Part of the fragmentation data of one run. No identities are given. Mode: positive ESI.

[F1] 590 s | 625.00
<mz_values>201.047 279.094 371.164 383.204 411.094 412.094 427.210 478.282 478.784 500.296 500.797 515.262 516.265 522.308 522.810 544.321 581.367 623.306</mz_values>
<intensity_values>0.26 0.25 0.26 0.20 0.63 0.20 0.18 0.45 0.23 0.83 0.39 1.00 0.26 0.73 0.33 0.30 0.18 0.25</intensity_values>

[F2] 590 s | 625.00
<mz_values>172.170 201.046 279.094 371.162 411.094 412.093 413.093 478.282 500.295 500.797 515.262 516.266 522.308 522.810 544.321 544.823 566.336 623.303</mz_values>
<intensity_values>0.17 0.24 0.24 0.29 0.84 0.28 0.18 0.24 0.52 0.23 1.00 0.26 0.57 0.31 0.35 0.21 0.18 0.19</intensity_values>

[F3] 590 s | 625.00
<mz_values>172.170 201.046 279.094 281.051 371.164 383.204 411.094 412.095 413.092 427.209 500.294 515.261 516.265 522.309 522.811 544.321 544.823 566.335</mz_values>
<intensity_values>0.37 0.30 0.27 0.19 0.27 0.19 0.88 0.32 0.18 0.19 0.32 1.00 0.22 0.46 0.21 0.32 0.20 0.22</intensity_values>

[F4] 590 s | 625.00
<mz_values>172.170 201.047 254.249 279.094 281.052 319.225 371.163 383.205 411.094 412.095 413.094 500.295 515.262 516.266 522.308 544.321 565.349 566.339</mz_values>
<intensity_values>0.74 0.34 0.24 0.35 0.23 0.21 0.34 0.22 1.00 0.34 0.22 0.20 0.99 0.26 0.39 0.31 0.23 0.30</intensity_values>

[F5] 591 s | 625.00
<mz_values>172.170 201.047 254.248 279.094 281.052 319.225 371.163 383.204 385.257 411.094 412.095 469.353 515.262 516.267 522.311 544.321 565.348 566.338</mz_values>
<intensity_values>1.00 0.32 0.36 0.31 0.21 0.20 0.40 0.20 0.21 0.91 0.31 0.26 0.78 0.19 0.21 0.22 0.28 0.26</intensity_values>

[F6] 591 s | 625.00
<mz_values>84.960 172.170 201.048 254.249 259.117 279.095 319.224 371.164 383.206 385.257 411.094 412.095 413.093 469.353 497.274 515.263 565.348 566.341</mz_values>
<intensity_values>0.17 1.00 0.27 0.31 0.20 0.28 0.19 0.33 0.17 0.15 0.75 0.24 0.17 0.32 0.15 0.57 0.25 0.19</intensity_values>

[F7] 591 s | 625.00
<mz_values>84.960 98.962 100.076 172.170 201.047 254.248 259.115 279.094 319.225 371.163 411.094 412.095 469.352 497.274 515.263 565.348 609.374 623.308</mz_values>
<intensity_values>0.19 0.14 0.15 1.00 0.30 0.30 0.16 0.29 0.20 0.36 0.65 0.22 0.30 0.14 0.52 0.25 0.14 0.16</intensity_values>

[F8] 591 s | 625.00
<mz_values>84.960 100.076 172.170 201.047 254.249 259.116 279.094 319.224 371.163 383.206 411.094 412.096 469.352 515.262 565.350 609.375 610.370 623.305</mz_values>
<intensity_values>0.25 0.19 1.00 0.40 0.34 0.17 0.40 0.27 0.49 0.19 0.60 0.23 0.32 0.57 0.27 0.28 0.21 0.20</intensity_values>

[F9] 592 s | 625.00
<mz_values>84.960 98.962 100.076 172.170 201.047 254.248 279.093 319.224 365.147 371.164 383.206 411.094 469.353 515.262 565.349 609.374 610.372 623.307</mz_values>
<intensity_values>0.33 0.26 0.28 1.00 0.54 0.40 0.59 0.40 0.23 0.71 0.28 0.73 0.36 0.81 0.26 0.55 0.25 0.27</intensity_values>

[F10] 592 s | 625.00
<mz_values>84.960 98.962 100.076 172.171 201.047 279.094 303.141 319.224 347.170 365.147 371.163 383.205 411.094 469.352 515.262 609.374 610.374 623.305</mz_values>
<intensity_values>0.44 0.34 0.34 0.76 0.79 0.70 0.28 0.53 0.34 0.33 0.94 0.26 0.57 0.30 1.00 0.88 0.32 0.35</intensity_values>

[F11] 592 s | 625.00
<mz_values>84.960 98.962 100.076 172.170 201.047 279.094 303.143 319.225 347.170 355.246 365.146 371.163 383.205 411.095 515.263 609.374 610.375 623.305</mz_values>
<intensity_values>0.46 0.34 0.39 0.36 0.72 0.77 0.37 0.46 0.34 0.30 0.28 1.00 0.29 0.32 0.87 0.91 0.27 0.29</intensity_values>

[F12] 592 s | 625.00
<mz_values>84.960 98.962 100.076 201.047 279.094 303.143 319.223 347.169 355.247 365.146 371.163 383.204 429.284 475.303 515.262 589.317 609.374 623.308</mz_values>
<intensity_values>0.46 0.34 0.40 0.75 0.79 0.29 0.52 0.28 0.40 0.29 1.00 0.27 0.34 0.25 0.78 0.25 0.82 0.30</intensity_values>

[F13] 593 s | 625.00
<mz_values>84.960 98.962 100.076 201.047 279.094 301.077 319.223 321.241 355.245 365.147 371.164 383.203 429.280 475.302 513.248 515.262 609.374 623.305</mz_values>
<intensity_values>0.42 0.32 0.39 0.80 0.81 0.22 0.59 0.22 0.34 0.27 1.00 0.24 0.41 0.24 0.28 0.54 0.51 0.22</intensity_values>

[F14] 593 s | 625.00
<mz_values>84.960 98.962 100.076 201.047 279.094 319.224 355.246 365.147 371.163 383.205 429.284 475.308 497.274 513.248 515.262 537.340 609.374 623.305</mz_values>
<intensity_values>0.43 0.35 0.36 0.79 0.69 0.62 0.26 0.29 1.00 0.30 0.38 0.20 0.23 0.21 0.41 0.22 0.30 0.20</intensity_values>

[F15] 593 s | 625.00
<mz_values>84.960 91.055 98.962 100.076 201.047 278.249 279.094 301.076 319.223 355.245 365.147 371.163 383.204 429.283 475.307 497.274 513.250 515.261</mz_values>
<intensity_values>0.51 0.22 0.36 0.39 0.87 0.24 0.82 0.27 0.64 0.25 0.33 1.00 0.24 0.41 0.28 0.33 0.26 0.36</intensity_values>

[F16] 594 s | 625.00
<mz_values>84.960 98.962 100.076 201.047 278.248 279.094 301.076 319.224 327.251 365.145 371.163 383.203 429.286 475.306 497.272 513.247 515.259 516.443</mz_values>
<intensity_values>0.49 0.39 0.42 0.88 0.28 0.91 0.25 0.71 0.28 0.33 1.00 0.25 0.34 0.30 0.28 0.26 0.24 0.30</intensity_values>

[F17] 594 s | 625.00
<mz_values>84.960 98.962 100.076 124.087 184.074 201.047 278.249 279.094 290.250 319.223 327.251 365.147 371.163 383.205 399.272 475.304 519.333 545.291</mz_values>
<intensity_values>0.58 0.40 0.43 0.27 0.25 0.99 0.25 1.00 0.27 0.86 0.33 0.30 0.99 0.28 0.26 0.31 0.25 0.31</intensity_values>

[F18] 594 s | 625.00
<mz_values>84.960 98.962 100.076 133.088 184.074 201.047 279.093 319.224 327.251 365.146 371.164 399.272 475.304 497.274 497.320 519.331 545.290 551.282</mz_values>
<intensity_values>0.56 0.41 0.43 0.29 0.28 0.86 0.86 0.83 0.51 0.27 1.00 0.41 0.32 0.29 0.25 0.27 0.28 0.26</intensity_values>

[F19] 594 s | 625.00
<mz_values>84.960 98.962 100.076 133.089 201.047 278.248 279.094 319.223 327.251 365.148 371.164 399.271 439.267 473.308 475.302 519.332 545.288 551.284</mz_values>
<intensity_values>0.67 0.43 0.49 0.31 1.00 0.33 0.98 0.91 0.76 0.34 0.95 0.72 0.30 0.30 0.31 0.30 0.28 0.36</intensity_values>

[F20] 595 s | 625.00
<mz_values>84.960 98.962 100.076 133.087 201.047 228.233 279.095 319.224 327.251 371.164 383.207 399.273 439.267 473.310 475.304 519.329 551.283 589.309</mz_values>
<intensity_values>0.40 0.37 0.43 0.25 0.98 0.32 0.90 0.88 1.00 0.84 0.22 0.98 0.26 0.42 0.30 0.22 0.33 0.26</intensity_values>

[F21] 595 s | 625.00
<mz_values>84.960 98.962 100.076 201.047 228.233 278.249 279.094 319.224 327.251 371.163 399.272 409.267 439.268 473.309 475.306 519.329 551.283 589.316</mz_values>
<intensity_values>0.44 0.31 0.29 0.63 0.41 0.22 0.66 0.68 1.00 0.62 0.87 0.21 0.24 0.36 0.27 0.23 0.29 0.36</intensity_values>

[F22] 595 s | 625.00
<mz_values>84.960 98.962 100.076 133.086 201.048 228.233 279.095 311.295 319.224 324.328 327.251 371.164 399.272 409.267 439.264 473.310 551.286 589.315</mz_values>
<intensity_values>0.38 0.28 0.30 0.22 0.62 0.53 0.72 0.25 0.76 0.24 0.99 0.61 1.00 0.22 0.23 0.37 0.34 0.42</intensity_values>

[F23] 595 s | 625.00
<mz_values>84.960 98.962 100.076 105.070 201.047 228.233 279.094 311.295 319.224 324.327 327.251 367.201 371.164 399.272 473.308 519.333 551.284 589.315</mz_values>
<intensity_values>0.31 0.25 0.29 0.20 0.52 0.49 0.55 0.36 0.66 0.34 1.00 0.20 0.45 0.67 0.28 0.22 0.24 0.38</intensity_values>

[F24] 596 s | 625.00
<mz_values>84.960 98.961 100.076 105.070 201.047 228.232 279.094 311.296 319.225 324.327 327.251 371.163 399.273 409.267 475.308 551.284 589.313 603.409</mz_values>
<intensity_values>0.33 0.24 0.27 0.23 0.61 0.52 0.64 0.42 0.76 0.51 1.00 0.49 0.58 0.26 0.20 0.27 0.34 0.21</intensity_values>

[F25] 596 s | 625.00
<mz_values>84.960 98.962 100.076 105.071 201.047 228.233 279.095 311.296 319.225 324.327 327.251 339.159 371.164 399.274 443.299 482.257 551.285 589.316</mz_values>
<intensity_values>0.43 0.32 0.36 0.38 0.75 0.51 0.91 0.49 1.00 0.55 0.99 0.30 0.66 0.42 0.33 0.30 0.33 0.32</intensity_values>

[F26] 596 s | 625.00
<mz_values>84.960 98.962 100.076 105.070 201.047 228.232 279.094 311.295 319.224 324.327 327.251 339.159 371.163 399.272 443.299 482.257 504.270 526.283</mz_values>
<intensity_values>0.40 0.34 0.35 0.56 0.80 0.31 0.76 0.31 1.00 0.51 0.87 0.55 0.73 0.29 0.60 0.40 0.46 0.40</intensity_values>

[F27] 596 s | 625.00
<mz_values>84.960 98.962 100.077 105.070 201.047 279.094 319.225 324.328 327.250 339.158 371.164 443.299 482.256 504.270 517.337 526.280 548.297 551.284</mz_values>
<intensity_values>0.42 0.31 0.34 0.67 0.69 0.68 1.00 0.42 0.60 0.80 0.74 0.90 0.41 0.63 0.39 0.59 0.52 0.31</intensity_values>

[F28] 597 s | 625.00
<mz_values>105.070 133.087 201.047 279.094 319.225 333.140 339.157 371.163 443.298 504.270 517.335 526.282 526.784 548.295 548.800 570.309 570.811 592.322</mz_values>
<intensity_values>0.48 0.23 0.54 0.52 0.53 0.33 1.00 0.58 0.87 0.37 0.25 0.51 0.28 0.47 0.29 0.40 0.25 0.28</intensity_values>

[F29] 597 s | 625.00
<mz_values>105.070 133.087 201.047 279.094 319.224 333.141 339.158 371.163 371.275 443.298 504.270 526.282 526.783 548.296 548.796 570.309 570.810 592.322</mz_values>
<intensity_values>0.48 0.20 0.36 0.30 0.35 0.32 1.00 0.50 0.21 0.65 0.25 0.40 0.21 0.43 0.28 0.44 0.22 0.30</intensity_values>

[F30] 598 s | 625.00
<mz_values>105.070 201.047 279.093 319.224 333.141 339.158 371.163 371.276 443.298 504.268 526.281 548.294 548.797 570.308 570.809 592.321 592.823 614.335</mz_values>
<intensity_values>0.38 0.26 0.28 0.25 0.36 1.00 0.50 0.24 0.51 0.18 0.28 0.37 0.22 0.43 0.24 0.35 0.19 0.25</intensity_values>

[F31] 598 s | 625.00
<mz_values>105.070 133.087 201.046 279.094 324.326 333.141 339.158 371.163 371.277 443.299 487.324 526.282 548.296 570.308 570.811 592.321 592.823 614.333</mz_values>
<intensity_values>0.34 0.18 0.28 0.26 0.33 0.37 1.00 0.48 0.31 0.34 0.25 0.19 0.28 0.35 0.20 0.33 0.20 0.26</intensity_values>

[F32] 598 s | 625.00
<mz_values>105.070 201.047 279.095 324.327 333.141 339.157 365.146 371.163 371.275 443.299 487.325 548.295 570.306 570.810 592.322 592.823 614.333 614.835</mz_values>
<intensity_values>0.37 0.24 0.29 0.65 0.38 1.00 0.20 0.56 0.37 0.22 0.43 0.22 0.27 0.17 0.29 0.18 0.28 0.19</intensity_values>

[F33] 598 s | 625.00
<mz_values>105.070 133.086 201.047 279.094 324.326 325.330 333.141 339.158 365.146 371.163 371.276 487.324 507.383 527.264 529.365 570.307 592.320 614.335</mz_values>
<intensity_values>0.30 0.16 0.21 0.22 1.00 0.20 0.32 0.81 0.20 0.52 0.34 0.50 0.17 0.21 0.18 0.21 0.20 0.23</intensity_values>

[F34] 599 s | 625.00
<mz_values>105.070 201.046 279.093 324.326 325.329 333.141 339.158 365.146 371.162 371.276 487.324 507.381 526.282 527.264 529.364 531.352 592.320 614.334</mz_values>
<intensity_values>0.21 0.15 0.17 1.00 0.21 0.22 0.53 0.16 0.40 0.23 0.43 0.17 0.10 0.16 0.19 0.16 0.12 0.12</intensity_values>

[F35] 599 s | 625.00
<mz_values>105.070 201.046 279.094 324.326 325.329 333.141 339.158 365.146 371.163 371.276 487.323 504.269 507.383 526.284 527.267 529.363 531.351 548.294</mz_values>
<intensity_values>0.23 0.14 0.12 1.00 0.22 0.16 0.40 0.15 0.37 0.16 0.37 0.15 0.18 0.15 0.16 0.20 0.26 0.12</intensity_values>

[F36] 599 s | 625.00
<mz_values>105.070 227.201 324.326 325.329 333.140 339.157 365.146 371.162 482.256 487.324 504.269 507.383 526.281 527.269 529.364 531.351 548.295 570.308</mz_values>
<intensity_values>0.29 0.13 1.00 0.21 0.15 0.37 0.17 0.44 0.14 0.32 0.21 0.17 0.21 0.16 0.20 0.43 0.19 0.15</intensity_values>

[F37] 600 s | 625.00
<mz_values>105.070 227.201 324.326 325.328 339.158 365.145 371.163 487.324 504.268 507.383 526.281 526.783 527.271 531.351 548.294 548.797 570.309 592.321</mz_values>
<intensity_values>0.47 0.20 1.00 0.19 0.40 0.22 0.59 0.28 0.33 0.19 0.37 0.24 0.19 0.71 0.36 0.22 0.28 0.20</intensity_values>

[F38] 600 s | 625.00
<mz_values>105.070 227.200 324.326 339.158 365.145 371.162 415.302 504.268 526.281 526.783 531.350 548.294 548.795 570.307 570.809 575.375 592.319 614.333</mz_values>
<intensity_values>0.63 0.29 0.78 0.39 0.28 0.71 0.26 0.44 0.59 0.33 1.00 0.58 0.33 0.50 0.32 0.36 0.34 0.26</intensity_values>

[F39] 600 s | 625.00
<mz_values>105.070 227.201 324.326 339.158 371.162 415.303 504.269 526.282 526.784 531.350 548.295 548.796 570.308 570.809 575.377 592.321 592.822 614.333</mz_values>
<intensity_values>0.74 0.36 0.44 0.31 0.78 0.33 0.37 0.58 0.34 1.00 0.69 0.40 0.67 0.38 0.62 0.51 0.32 0.37</intensity_values>

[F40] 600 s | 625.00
<mz_values>105.070 227.200 365.146 371.162 415.302 504.268 526.281 526.783 531.350 548.295 548.796 570.308 570.809 575.376 592.321 592.822 614.333 614.835</mz_values>
<intensity_values>0.84 0.46 0.31 0.82 0.39 0.30 0.56 0.35 0.90 0.79 0.42 0.77 0.51 1.00 0.70 0.45 0.52 0.36</intensity_values>

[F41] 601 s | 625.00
<mz_values>105.070 227.201 365.146 371.162 415.302 526.282 531.350 548.294 548.796 570.307 570.809 575.376 576.379 592.322 592.822 614.333 614.835 619.401</mz_values>
<intensity_values>0.66 0.41 0.23 0.65 0.31 0.36 0.52 0.54 0.34 0.64 0.42 1.00 0.28 0.62 0.38 0.53 0.35 0.33</intensity_values>

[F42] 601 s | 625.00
<mz_values>105.070 227.201 365.146 371.162 415.303 526.281 531.351 548.295 548.797 570.308 570.809 575.376 576.379 592.321 592.822 614.333 614.836 619.402</mz_values>
<intensity_values>0.52 0.39 0.20 0.58 0.23 0.22 0.29 0.38 0.22 0.50 0.30 1.00 0.28 0.54 0.35 0.48 0.31 0.51</intensity_values>

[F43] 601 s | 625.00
<mz_values>105.070 227.201 365.146 371.162 415.302 531.348 548.294 548.797 570.307 570.809 575.376 576.379 592.321 592.822 614.333 614.835 619.402 620.406</mz_values>
<intensity_values>0.49 0.49 0.22 0.66 0.20 0.15 0.27 0.16 0.42 0.26 1.00 0.29 0.51 0.32 0.50 0.32 0.82 0.25</intensity_values>

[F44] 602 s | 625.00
<mz_values>105.070 227.201 365.145 371.162 415.302 459.328 483.367 548.294 570.307 570.810 575.376 576.379 592.321 592.822 614.332 614.835 619.402 620.406</mz_values>
<intensity_values>0.32 0.49 0.20 0.58 0.12 0.15 0.14 0.15 0.24 0.16 0.75 0.20 0.33 0.21 0.37 0.23 1.00 0.31</intensity_values>

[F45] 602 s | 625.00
<mz_values>105.070 201.046 227.201 279.094 365.145 371.162 372.166 459.329 483.368 570.307 575.376 576.379 592.321 592.822 614.333 614.836 619.402 620.407</mz_values>
<intensity_values>0.20 0.09 0.46 0.09 0.17 0.52 0.10 0.19 0.26 0.14 0.47 0.12 0.20 0.12 0.23 0.15 1.00 0.32</intensity_values>

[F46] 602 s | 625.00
<mz_values>105.070 201.047 227.201 279.093 365.146 371.162 372.166 459.328 483.367 484.371 570.307 575.375 576.381 592.322 614.333 614.834 619.402 620.405</mz_values>
<intensity_values>0.13 0.09 0.49 0.09 0.18 0.52 0.09 0.24 0.46 0.13 0.08 0.28 0.07 0.11 0.15 0.09 1.00 0.29</intensity_values>

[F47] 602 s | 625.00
<mz_values>105.070 133.086 201.046 227.200 228.204 279.093 365.145 371.163 372.166 424.145 443.205 459.328 483.367 484.371 575.375 614.333 619.402 620.406</mz_values>
<intensity_values>0.10 0.07 0.12 0.59 0.08 0.12 0.21 0.62 0.11 0.10 0.11 0.30 0.81 0.22 0.19 0.09 1.00 0.31</intensity_values>

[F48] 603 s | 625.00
<mz_values>201.046 227.200 228.204 279.093 341.266 365.145 371.163 372.166 424.146 433.256 443.207 459.328 483.367 484.371 503.355 575.376 619.402 620.406</mz_values>
<intensity_values>0.11 0.61 0.09 0.11 0.07 0.22 0.64 0.12 0.10 0.07 0.18 0.29 1.00 0.29 0.10 0.08 0.76 0.22</intensity_values>

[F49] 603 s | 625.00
<mz_values>201.047 227.200 228.204 279.093 341.266 365.145 371.163 372.166 424.146 433.256 443.206 459.328 483.367 484.370 503.354 551.282 619.401 620.405</mz_values>
<intensity_values>0.14 0.63 0.08 0.13 0.12 0.24 0.68 0.11 0.09 0.08 0.27 0.26 1.00 0.29 0.16 0.10 0.47 0.13</intensity_values>

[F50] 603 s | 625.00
<mz_values>201.047 227.200 279.095 341.266 365.145 371.162 372.167 424.145 433.257 443.206 459.328 483.367 484.371 503.354 527.262 551.282 615.313 619.401</mz_values>
<intensity_values>0.16 0.64 0.18 0.17 0.29 0.81 0.13 0.11 0.09 0.43 0.20 1.00 0.28 0.26 0.12 0.13 0.10 0.29</intensity_values>

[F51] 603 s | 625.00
<mz_values>201.047 227.201 279.094 341.266 365.146 371.163 372.167 424.145 433.257 443.207 459.328 483.367 484.372 503.355 527.262 551.283 615.314 619.402</mz_values>
<intensity_values>0.23 0.71 0.23 0.29 0.37 1.00 0.16 0.12 0.12 0.64 0.16 0.87 0.24 0.39 0.24 0.19 0.14 0.16</intensity_values>

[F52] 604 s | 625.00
<mz_values>201.047 227.201 279.094 341.266 365.145 371.162 372.165 424.145 443.206 444.208 477.283 483.368 484.370 503.355 527.260 547.381 551.281 615.314</mz_values>
<intensity_values>0.21 0.56 0.20 0.31 0.35 1.00 0.18 0.13 0.75 0.11 0.12 0.49 0.12 0.36 0.37 0.16 0.16 0.15</intensity_values>

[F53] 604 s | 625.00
<mz_values>201.046 227.201 279.094 341.266 365.146 371.162 372.166 424.145 443.206 444.210 477.283 483.367 503.355 527.261 528.264 547.380 551.283 615.314</mz_values>
<intensity_values>0.20 0.44 0.23 0.33 0.35 1.00 0.17 0.13 0.79 0.14 0.15 0.26 0.33 0.49 0.11 0.22 0.18 0.13</intensity_values>

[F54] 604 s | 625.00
<mz_values>201.046 227.200 279.093 341.266 365.145 371.162 372.165 424.145 443.205 444.208 477.282 483.368 503.354 527.260 528.262 547.380 551.283 615.314</mz_values>
<intensity_values>0.19 0.36 0.19 0.38 0.37 1.00 0.18 0.13 0.91 0.15 0.17 0.13 0.23 0.61 0.15 0.31 0.15 0.13</intensity_values>

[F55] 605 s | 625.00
<mz_values>184.073 201.046 227.201 279.093 341.266 365.145 371.163 372.165 424.146 443.205 444.209 477.282 503.355 527.261 528.265 547.380 551.282 615.314</mz_values>
<intensity_values>0.16 0.22 0.29 0.23 0.43 0.36 0.99 0.16 0.12 1.00 0.17 0.19 0.18 0.68 0.17 0.34 0.13 0.15</intensity_values>

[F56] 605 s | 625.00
<mz_values>98.962 184.074 201.047 227.201 279.094 341.266 365.145 371.162 372.166 443.205 444.209 477.282 527.260 528.265 547.380 551.282 591.407 615.313</mz_values>
<intensity_values>0.12 0.23 0.20 0.18 0.18 0.47 0.35 1.00 0.17 0.98 0.16 0.20 0.77 0.19 0.36 0.12 0.17 0.14</intensity_values>

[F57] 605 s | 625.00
<mz_values>184.073 201.046 227.201 279.093 341.266 365.145 371.162 372.165 443.205 444.208 459.177 477.281 527.260 528.264 547.379 551.283 591.405 615.314</mz_values>
<intensity_values>0.30 0.20 0.13 0.18 0.49 0.35 0.96 0.17 1.00 0.17 0.12 0.21 0.86 0.23 0.29 0.11 0.22 0.13</intensity_values>

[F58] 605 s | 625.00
<mz_values>98.961 184.073 201.046 279.094 341.266 365.145 371.163 372.166 443.205 444.209 459.179 477.282 527.261 528.265 547.381 551.282 591.406 615.313</mz_values>
<intensity_values>0.10 0.27 0.22 0.21 0.44 0.33 0.95 0.16 0.95 0.16 0.11 0.21 1.00 0.28 0.21 0.13 0.26 0.13</intensity_values>

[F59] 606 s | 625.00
<mz_values>184.073 201.046 279.093 341.266 365.145 371.162 372.166 424.145 443.205 444.209 477.282 521.308 527.261 528.264 547.380 551.282 591.406 615.314</mz_values>
<intensity_values>0.25 0.16 0.19 0.36 0.31 0.81 0.13 0.09 0.80 0.13 0.20 0.10 1.00 0.27 0.12 0.12 0.24 0.10</intensity_values>

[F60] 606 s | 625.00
<mz_values>98.962 100.076 184.073 201.047 278.137 279.093 341.267 365.145 371.163 372.167 443.205 444.210 477.282 521.310 527.261 528.265 551.283 591.406</mz_values>
<intensity_values>0.09 0.08 0.17 0.15 0.08 0.14 0.28 0.25 0.69 0.12 0.67 0.09 0.14 0.11 1.00 0.27 0.12 0.20</intensity_values>

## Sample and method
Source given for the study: cover crops
Preparation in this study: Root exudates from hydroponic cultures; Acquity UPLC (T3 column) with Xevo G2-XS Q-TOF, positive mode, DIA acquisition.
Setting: hydroponic
Material: root exudate
Method: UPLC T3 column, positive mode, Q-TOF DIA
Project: CoverCrop RootExudates LCMS/MS DIA
